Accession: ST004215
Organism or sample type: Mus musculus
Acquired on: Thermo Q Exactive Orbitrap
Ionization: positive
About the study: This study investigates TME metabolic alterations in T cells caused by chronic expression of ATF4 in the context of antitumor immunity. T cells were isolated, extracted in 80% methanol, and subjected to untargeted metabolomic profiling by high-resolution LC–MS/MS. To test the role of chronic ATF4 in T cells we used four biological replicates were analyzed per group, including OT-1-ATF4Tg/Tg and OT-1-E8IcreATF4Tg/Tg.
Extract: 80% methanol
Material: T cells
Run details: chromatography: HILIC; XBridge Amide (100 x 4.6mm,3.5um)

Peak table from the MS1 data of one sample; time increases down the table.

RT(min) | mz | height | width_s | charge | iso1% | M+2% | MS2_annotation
6.21 | 116.071 | 5.9e5 | 55 | - | - | - |
6.24 | 86.096 | 1.7e6 | 54 | - | - | - |
6.24 | 123.055 | 7.0e5 | 26 | - | - | - | C6H6N2O [M+H]+
6.29 | 171.149 | 8.4e6 | 21 | 1 | 9 | - |
6.52 | 393.285 | 6.8e6 | 7 | 1 | 22 | - |
6.52 | 376.259 | 1.0e6 | 9 | - | - | - |
6.55 | 114.066 | 1.2e6 | 17 | 1 | 4 | - |
6.58 | 202.180 | 4.4e6 | 9 | 1 | 11 | - |
6.67 | 166.086 | 4.8e6 | 14 | - | - | - | C9H11NO2 [M+H]+
6.75 | 393.285 | 1.6e6 | 7 | 1 | 22 | - |
6.81 | 713.065 | 4.9e6 | 27 | 1 | 8 | 79 |
6.81 | 717.059 | 2.2e6 | 26 | 1 | 7 | 39 |
6.84 | 711.068 | 4.1e6 | 27 | 1 | 10 | - |
6.84 | 709.071 | 2.0e6 | 26 | 1 | 9 | - |
6.87 | 83.060 | 4.4e6 | 10 | - | - | - |
6.87 | 177.043 | 6.7e5 | 27 | - | - | - |
6.87 | 179.040 | 6.6e5 | 27 | - | - | - |
6.92 | 83.060 | 4.3e6 | 5 | - | - | - |
6.92 | 130.050 | 1.3e6 | 43 | 1 | 6 | - |
7.01 | 166.086 | 5.6e6 | 15 | - | - | - | C9H11NO2 [M+H]+
7.01 | 83.060 | 4.5e6 | 5 | - | - | - |
7.01 | 90.055 | 1.3e6 | 82 | - | - | - |
7.12 | 302.196 | 2.3e6 | 14 | 1 | 16 | 2 |
7.12 | 124.087 | 1.3e6 | 51 | - | - | - |
7.12 | 393.285 | 1.2e6 | 7 | 1 | 21 | 2 |
7.12 | 335.105 | 8.0e5 | 8 | 1 | 16 | - |
7.15 | 353.116 | 1.1e6 | 10 | 1 | 16 | 3 |
7.26 | 150.112 | 3.8e6 | 10 | 1 | 6 | - |
7.26 | 81.045 | 2.0e6 | 27 | - | - | - |
7.26 | 220.118 | 1.9e6 | 9 | 1 | 9 | 2 | pantothenic acid, C9H17NO5 [M+H]+
7.29 | 232.154 | 3.9e6 | 17 | 1 | 11 | 1 |
7.29 | 79.990 | 1.6e6 | 33 | - | - | - |
7.32 | 118.086 | 8.9e6 | 219 | - | - | - | C5H12NO2+
7.32 | 83.060 | 5.0e6 | 29 | - | - | - |
7.32 | 86.096 | 1.7e6 | 7 | - | - | - |
7.43 | 120.966 | 6.0e5 | 80 | - | - | - |
7.43 | 112.896 | 5.8e5 | 38 | - | - | - |
7.46 | 136.940 | 1.4e6 | 34 | 1 | 2 | - |
7.46 | 181.028 | 8.6e5 | 51 | 1 | 7 | - |
7.49 | 166.086 | 6.8e6 | 29 | - | - | - | C9H11NO2 [M+H]+
7.49 | 100.112 | 2.1e6 | 14 | 1 | 6 | - |
7.49 | 150.058 | 1.5e6 | 70 | - | - | - | Methionine, C5H11NO2S [M+H]+
7.49 | 74.096 | 5.8e5 | 58 | - | - | - |
7.52 | 133.105 | 2.5e6 | 48 | - | - | - |
7.61 | 139.050 | 1.2e6 | 9 | 1 | 6 | - |
7.72 | 86.096 | 2.1e6 | 24 | - | - | - |
7.72 | 79.990 | 1.7e6 | 73 | - | - | - |
7.89 | 177.102 | 9.1e5 | 9 | 1 | 10 | - |
7.89 | 146.081 | 7.8e5 | 137 | - | - | - | C6H12NO3+
7.89 | 160.075 | 5.9e5 | 9 | 1 | 10 | - |
7.92 | 132.102 | 5.0e7 | 236 | 1 | 7 | - | C6H14NO2+
7.92 | 158.154 | 5.2e6 | 9 | 1 | 10 | - |
7.92 | 86.096 | 2.5e6 | 90 | - | - | - |
7.98 | 81.045 | 2.0e6 | 75 | - | - | - |
7.98 | 218.138 | 1.7e6 | 15 | 1 | 9 | - |
8.01 | 199.180 | 2.2e6 | 9 | 1 | 11 | - |
8.03 | 122.081 | 8.3e5 | 72 | - | - | - |
8.03 | 158.117 | 5.9e5 | 17 | 1 | 9 | - |
8.06 | 185.165 | 1.9e7 | 10 | 1 | 11 | - |
8.06 | 105.042 | 6.8e5 | 75 | - | - | - |
8.09 | 302.243 | 1.7e6 | 9 | 1 | 16 | - |
8.12 | 74.096 | 2.4e6 | 14 | 1 | 5 | - |
8.15 | 118.086 | 3.0e7 | 24 | 1 | 0 | - |
8.15 | 150.058 | 3.1e6 | 31 | 1 | 5 | 4 | Methionine, C5H11NO2S [M+H]+
8.15 | 156.042 | 1.7e6 | 19 | 1 | 5 | 7 |
8.15 | 119.090 | 1.4e6 | 26 | 1 | 3 | - |
8.15 | 90.055 | 1.2e6 | 51 | - | - | - |
8.15 | 140.068 | 8.3e5 | 10 | 1 | 6 | - |
8.24 | 162.076 | 5.4e6 | 19 | 1 | 6 | 1 |
8.26 | 140.068 | 8.5e5 | 9 | - | - | - |
8.29 | 176.139 | 7.2e6 | 17 | 1 | 7 | - |
8.29 | 64.016 | 9.7e5 | 246 | 1 | 3 | - |
8.32 | 134.117 | 3.0e6 | 14 | 1 | 6 | - |
8.32 | 105.042 | 7.6e5 | 12 | - | - | - |
8.41 | 173.165 | 6.0e6 | 12 | 1 | 10 | - |
8.44 | 105.042 | 6.9e5 | 19 | - | - | - |
8.46 | 203.223 | 7.3e5 | 38 | 1 | 10 | - | Spermine, C10H26N4 [M+H]+
8.46 | 258.170 | 6.4e5 | 17 | 1 | 14 | - |
8.52 | 185.165 | 1.7e6 | 10 | 1 | 10 | - |
8.55 | 146.165 | 1.4e7 | 43 | 1 | 0 | - | spermidine, C7H19N3 [M+H]+
8.55 | 204.123 | 7.5e6 | 19 | 1 | 9 | 1 | C9H18NO4+
8.55 | 147.168 | 1.1e6 | 44 | 1 | 4 | - |
8.55 | 182.081 | 9.3e5 | 17 | 1 | 9 | - | C9H12NO3+
8.55 | 198.209 | 6.0e5 | 7 | 2 | 30 | - |
8.58 | 239.106 | 1.4e7 | 8 | 1 | 8 | 4 |
8.58 | 277.061 | 1.4e6 | 8 | 1 | 6 | 7 |
8.60 | 90.055 | 1.1e6 | 24 | - | - | - |
8.60 | 72.081 | 9.3e5 | 474 | - | - | - |
8.63 | 354.168 | 6.3e5 | 8 | 1 | 12 | - |
8.69 | 143.048 | 6.4e6 | 22 | 1 | 2 | 4 |
8.69 | 83.060 | 5.2e6 | 46 | - | - | - |
8.69 | 163.978 | 2.1e6 | 27 | 1 | 2 | 6 |
8.69 | 148.004 | 1.8e6 | 27 | - | - | - |
8.69 | 376.050 | 6.1e5 | 20 | 1 | 9 | 16 |
8.72 | 126.022 | 6.3e7 | 22 | 1 | 0 | 5 |
8.72 | 251.036 | 4.5e6 | 20 | 1 | 4 | 7 |
8.72 | 167.048 | 4.3e6 | 24 | 1 | 4 | 5 |
8.72 | 127.025 | 1.4e6 | 22 | - | - | - |
8.77 | 116.071 | 6.8e7 | 12 | 1 | 6 | - | C5H10NO2+
8.77 | 83.060 | 4.8e6 | 7 | - | - | - |
